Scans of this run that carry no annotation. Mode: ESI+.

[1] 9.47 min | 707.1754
s (> 30 %): 707.1764. m (10–30 %): 365.1396. w (≤ 10 %): 108.0854 / 117.0902 / 166.1335 / 175.1345 / 223.0645 / 337.1021 / 355.0692 / 705.4792.

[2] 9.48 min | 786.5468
s (> 30 %): 786.5471. w (≤ 10 %): 260.2404 / 337.1055 / 570.5326 / 621.4268 / 783.5462 / 783.8765 / 784.2128 / 784.5543.

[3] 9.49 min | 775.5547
s (> 30 %): 117.0920 / 175.1334 / 186.1224 / 389.2540 / 447.2967 / 505.3389 / 563.3824 / 621.4236 / 679.4651 / 737.5070.

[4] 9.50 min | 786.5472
s (> 30 %): 786.5465. w (≤ 10 %): 783.5471 / 783.8797 / 784.2095 / 784.5496 / 784.8735.

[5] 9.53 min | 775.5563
s (> 30 %): 117.0907 / 175.1333 / 331.2123 / 389.2545 / 447.2971 / 505.3405 / 563.3802 / 621.4257 / 679.4666 / 737.5095.

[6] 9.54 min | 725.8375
s (> 30 %): 725.8384. w (≤ 10 %): 276.2736 / 337.1102 / 563.3883 / 685.4439 / 722.4855.

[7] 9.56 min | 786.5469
s (> 30 %): 786.5473. w (≤ 10 %): 783.5438 / 783.8780 / 784.2104.

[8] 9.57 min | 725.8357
s (> 30 %): 725.8375. w (≤ 10 %): 184.8899 / 232.1179 / 262.2569 / 337.1070 / 380.2491 / 427.3252 / 447.3112 / 662.6746 / 723.4932.

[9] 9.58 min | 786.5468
s (> 30 %): 786.5476. w (≤ 10 %): 783.5532 / 783.8784 / 784.2105.

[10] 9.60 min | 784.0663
s (> 30 %): 337.1050 / 389.2528 / 447.2971 / 505.3381 / 563.3784 / 621.4237 / 679.4639 / 725.8366 / 781.1863 / 782.2053.

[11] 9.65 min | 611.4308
s (> 30 %): 609.3453 / 611.4282. w (≤ 10 %): 608.3351.

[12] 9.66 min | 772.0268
s (> 30 %): 772.0251. w (≤ 10 %): 117.0918 / 175.1345 / 365.1359 / 389.2563 / 447.2987 / 505.3358 / 748.5278 / 749.0259 / 770.5215.

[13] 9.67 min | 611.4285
s (> 30 %): 609.3449 / 611.4292. w (≤ 10 %): 80.9468 / 608.3231.

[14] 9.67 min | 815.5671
s (> 30 %): 815.5684. w (≤ 10 %): 337.1063 / 365.1368 / 438.2903 / 634.5847 / 635.5939 / 652.5999 / 786.5409 / 812.5405 / 813.0383.

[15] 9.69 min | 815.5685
s (> 30 %): 815.5681. w (≤ 10 %): 337.1025 / 447.3030 / 634.5762 / 652.5953 / 737.5070.

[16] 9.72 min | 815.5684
s (> 30 %): 815.5678. w (≤ 10 %): 634.5834 / 652.5947.

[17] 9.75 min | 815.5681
s (> 30 %): 815.5673. w (≤ 10 %): 814.5598 / 815.0618.

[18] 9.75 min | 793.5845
s (> 30 %): 99.0798 / 108.0853 / 115.0761 / 117.0905 / 137.1067 / 157.1216 / 175.1332 / 233.1769. m (10–30 %): 87.0451 / 367.2680.

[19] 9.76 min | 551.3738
s (> 30 %): 551.3735. m (10–30 %): 264.2711. w (≤ 10 %): 191.0226 / 203.0922 / 247.0478 / 249.0598 / 252.2664 / 261.1397 / 282.2837 / 337.0995.

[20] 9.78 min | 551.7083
s (> 30 %): 551.7098. w (≤ 10 %): 174.0744 / 249.0595 / 264.2707 / 305.0945 / 307.1115 / 313.1964 / 331.2125 / 365.1432 / 505.3343.

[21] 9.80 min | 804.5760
s (> 30 %): 117.0910 / 175.1335 / 389.2534 / 447.2964 / 505.3391 / 563.3803 / 621.4237 / 679.4653 / 737.5084 / 801.0446.

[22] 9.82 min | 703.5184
s (> 30 %): 264.2701 / 365.1372. m (10–30 %): 117.0908 / 175.1353 / 252.2714 / 265.2741 / 282.2849 / 521.5146. w (≤ 10 %): 99.0796 / 256.2623.

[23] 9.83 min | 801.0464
s (> 30 %): 447.2957 / 801.0443. m (10–30 %): 117.0909 / 175.1335 / 389.2530 / 505.3404 / 563.3801 / 621.4226 / 679.4673 / 737.5059.

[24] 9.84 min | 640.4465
s (> 30 %): 640.4496. m (10–30 %): 337.1086. w (≤ 10 %): 284.8108 / 325.2026 / 636.9288 / 637.1771.

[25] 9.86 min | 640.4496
s (> 30 %): 640.4509. w (≤ 10 %): 184.8890 / 325.1989 / 337.1077 / 637.1877 / 637.4332.

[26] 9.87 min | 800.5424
s (> 30 %): 800.5427. w (≤ 10 %): 117.0918 / 157.1012 / 175.1334 / 313.2034 / 389.2534 / 447.2957 / 505.3412 / 679.4668 / 737.5051.

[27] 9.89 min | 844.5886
s (> 30 %): 844.5881. m (10–30 %): 841.9178. w (≤ 10 %): 337.1057 / 815.5682 / 816.0608 / 841.5858 / 841.6705 / 842.2556 / 842.5921 / 842.9399.

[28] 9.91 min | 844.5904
s (> 30 %): 844.5887. w (≤ 10 %): 337.1076 / 447.2977 / 505.3351 / 725.8437 / 841.5828 / 841.9231 / 842.2595 / 842.5917 / 842.9217.

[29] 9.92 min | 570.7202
s (> 30 %): 570.7198. w (≤ 10 %): 117.9597 / 174.0708 / 280.2655 / 337.1085 / 365.1409 / 568.4868.

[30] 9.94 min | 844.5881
s (> 30 %): 844.5891. w (≤ 10 %): 841.5923 / 841.9236 / 842.2532 / 842.5874.

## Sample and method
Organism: Homo sapiens
MS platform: maXis
Preparation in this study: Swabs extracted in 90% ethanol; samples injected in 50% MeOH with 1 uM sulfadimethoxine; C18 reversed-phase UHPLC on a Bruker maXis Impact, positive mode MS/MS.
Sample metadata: clinical group: pregnant; material: rectal swab; treatment: before probiotic supplement; method: C18 RP-UHPLC, positive, Bruker maXis Impact
Title: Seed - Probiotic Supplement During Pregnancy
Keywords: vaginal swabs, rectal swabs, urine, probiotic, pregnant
